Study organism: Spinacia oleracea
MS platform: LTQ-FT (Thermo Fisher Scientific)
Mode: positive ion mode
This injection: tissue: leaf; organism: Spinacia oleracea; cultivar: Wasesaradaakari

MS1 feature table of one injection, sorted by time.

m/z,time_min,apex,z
309.998,0.83,8.7e3,1
1361.770,1.89,1.5e4,-
308.001,1.89,1.2e4,1
1362.272,1.89,8.9e3,-
1360.768,1.89,8.5e3,-
818.417,1.89,8.0e3,2
308.001,2.89,7.3e3,-
308.001,4.08,1.2e4,1
1360.765,4.08,9.8e3,2
691.032,4.08,7.9e3,-
394.111,6.23,8.8e3,-
235.180,6.26,1.7e4,-
258.110,6.26,1.2e4,-
614.301,6.30,1.9e4,-
204.086,6.30,1.2e4,-
579.214,6.30,1.2e4,-
405.010,6.30,1.1e4,-
611.287,6.33,7.3e3,-
552.872,6.36,1.5e4,-
365.106,6.36,1.5e4,-
789.810,6.36,1.4e4,-
289.091,6.36,1.1e4,-
540.613,6.36,9.8e3,-
394.915,6.36,9.5e3,-
691.099,6.36,8.7e3,-
360.150,6.39,2.9e4,-
707.223,6.39,1.8e4,-
204.087,6.39,1.4e4,-
355.124,6.39,1.3e4,-
652.230,6.39,1.0e4,-
522.203,6.39,9.2e3,-
543.133,6.42,2.8e4,1
342.140,6.42,2.2e4,1
705.186,6.42,2.0e4,-
702.268,6.42,1.7e4,-
885.251,6.42,1.7e4,-
460.718,6.42,1.6e4,-
1105.697,6.42,1.5e4,-
289.092,6.42,1.4e4,-
867.240,6.42,8.7e3,-
385.171,6.42,8.1e3,-
487.166,6.45,2.3e4,-
1139.655,6.45,1.0e4,-
611.288,6.45,7.8e3,-
339.093,6.48,1.9e4,-
681.209,6.48,1.3e4,-
219.026,6.48,1.1e4,-
540.947,6.48,9.1e3,-
249.206,6.48,8.1e3,-
395.059,6.51,1.1e4,-
350.117,6.51,8.9e3,-
352.259,6.54,1.1e4,-
394.893,6.57,3.0e4,-
425.266,6.57,2.8e4,-
789.761,6.57,1.3e4,-
368.568,6.60,2.8e4,-
390.200,6.60,2.4e4,-
327.754,6.60,2.3e4,-
502.579,6.60,2.3e4,-
273.121,6.60,1.9e4,-
325.203,6.60,1.1e4,-
502.614,6.63,2.8e4,-
368.578,6.63,2.6e4,-
368.584,6.63,2.5e4,-
118.086,6.63,2.5e4,-
327.749,6.63,1.5e4,-
325.212,6.66,2.6e4,-
439.143,6.69,2.1e4,-
797.233,6.69,1.9e4,-
723.197,6.72,3.0e4,-
726.360,6.72,2.3e4,-
1016.332,6.75,1.3e4,-
493.118,6.78,1.8e4,-
495.115,6.78,1.8e4,-
352.260,6.78,1.5e4,-
315.129,6.78,1.5e4,-
657.245,6.78,1.4e4,-
353.085,6.82,1.4e4,-
502.607,6.82,8.4e3,-
789.809,6.85,2.0e4,-
214.051,6.85,1.5e4,-
1105.718,6.85,1.4e4,-
921.438,6.85,1.3e4,-
350.117,6.85,1.1e4,-
569.230,6.87,1.8e4,-
233.150,6.87,1.3e4,-
1139.654,6.87,8.5e3,1
769.213,6.90,2.7e4,-
394.899,6.90,2.0e4,-
610.207,6.90,2.0e4,-
385.109,6.90,1.7e4,-
460.716,6.90,1.6e4,-
364.270,6.90,1.1e4,-
604.218,6.90,8.2e3,-
597.225,6.93,2.0e4,-
285.118,6.93,2.0e4,-
552.842,6.93,1.8e4,-
377.042,6.93,1.2e4,-
1065.314,6.96,3.0e4,1
707.223,6.96,2.4e4,-
703.271,6.96,2.2e4,-
846.310,6.96,1.5e4,-
1407.432,6.96,1.2e4,-
249.206,6.96,8.8e3,-
611.288,6.96,7.8e3,-
394.911,6.99,1.5e4,-
705.185,6.99,1.4e4,-
425.288,6.99,1.4e4,-
365.106,7.03,2.3e4,-
361.135,7.03,1.2e4,-
1198.919,7.06,2.5e4,1
344.127,7.06,1.4e4,-
789.800,7.06,1.3e4,-
384.150,7.06,8.5e3,-
811.273,7.09,2.1e4,1
289.092,7.09,1.9e4,-
614.293,7.09,1.5e4,-
204.087,7.09,1.4e4,-
552.865,7.09,1.3e4,-
342.140,7.09,1.2e4,-
204.086,7.09,1.1e4,-
502.605,7.09,1.0e4,-
394.907,7.09,1.0e4,-
425.283,7.09,9.1e3,-
973.327,7.09,8.1e3,-
1288.447,7.12,8.8e3,-
1198.417,7.15,2.8e4,1
394.902,7.15,1.7e4,-
1369.979,7.15,1.5e4,-
1371.482,7.15,1.2e4,1
1117.391,7.15,1.2e4,2
684.257,7.15,9.5e3,-
1279.945,7.15,9.3e3,1
1065.314,7.18,2.0e4,-
705.187,7.18,1.4e4,-
1045.389,7.18,1.1e4,-
1108.385,7.18,9.0e3,2
1387.504,7.18,7.9e3,-
249.206,7.22,7.5e3,-
691.093,7.25,2.6e4,-
885.249,7.25,2.4e4,-
1351.466,7.25,2.2e4,-
1047.305,7.25,1.8e4,1
1026.374,7.25,1.6e4,-
1189.915,7.25,1.3e4,-
1206.438,7.25,1.2e4,-
1227.369,7.25,1.0e4,-
692.235,7.25,8.4e3,-
869.277,7.25,8.3e3,-
263.017,7.28,1.4e4,-
425.273,7.28,1.4e4,-
1139.656,7.28,1.0e4,-
368.569,7.28,9.5e3,-
306.049,7.31,3.0e4,-
580.155,7.31,2.9e4,-
552.838,7.31,2.4e4,-
789.763,7.31,2.2e4,-
829.284,7.31,2.0e4,1
460.701,7.31,1.6e4,-
571.236,7.31,1.2e4,-
394.883,7.31,1.0e4,-
527.159,7.31,9.4e3,-
308.001,7.31,9.2e3,-
552.856,7.34,2.6e4,-
332.562,7.34,2.4e4,-
1105.682,7.34,2.1e4,-
666.176,7.34,2.0e4,-
502.597,7.34,2.0e4,-
394.899,7.34,1.9e4,-
339.092,7.37,2.5e4,-
921.410,7.37,2.2e4,-
1382.082,7.37,2.0e4,-
425.277,7.37,1.9e4,-
177.040,7.37,1.7e4,-
177.039,7.37,1.7e4,-
218.066,7.37,1.6e4,-
299.134,7.37,8.6e3,-
691.043,7.40,2.9e4,-
614.263,7.40,2.6e4,-
1382.047,7.40,1.8e4,-
394.888,7.40,1.7e4,-
425.264,7.40,1.6e4,-
502.582,7.40,1.6e4,-
921.384,7.40,1.5e4,-
368.563,7.40,1.2e4,-
294.118,7.40,9.2e3,-
519.156,7.40,8.1e3,-
366.285,7.43,1.3e4,-
425.268,7.43,1.0e4,-
691.050,7.49,2.0e4,-
1218.777,7.49,9.9e3,1
343.124,7.49,9.5e3,-
159.113,7.49,8.2e3,-
614.270,7.52,1.7e4,-
552.842,7.52,1.5e4,-
460.705,7.52,1.0e4,-
325.113,7.59,1.1e4,-
350.117,7.62,1.5e4,1
789.778,7.62,1.4e4,-
249.206,7.62,1.0e4,-
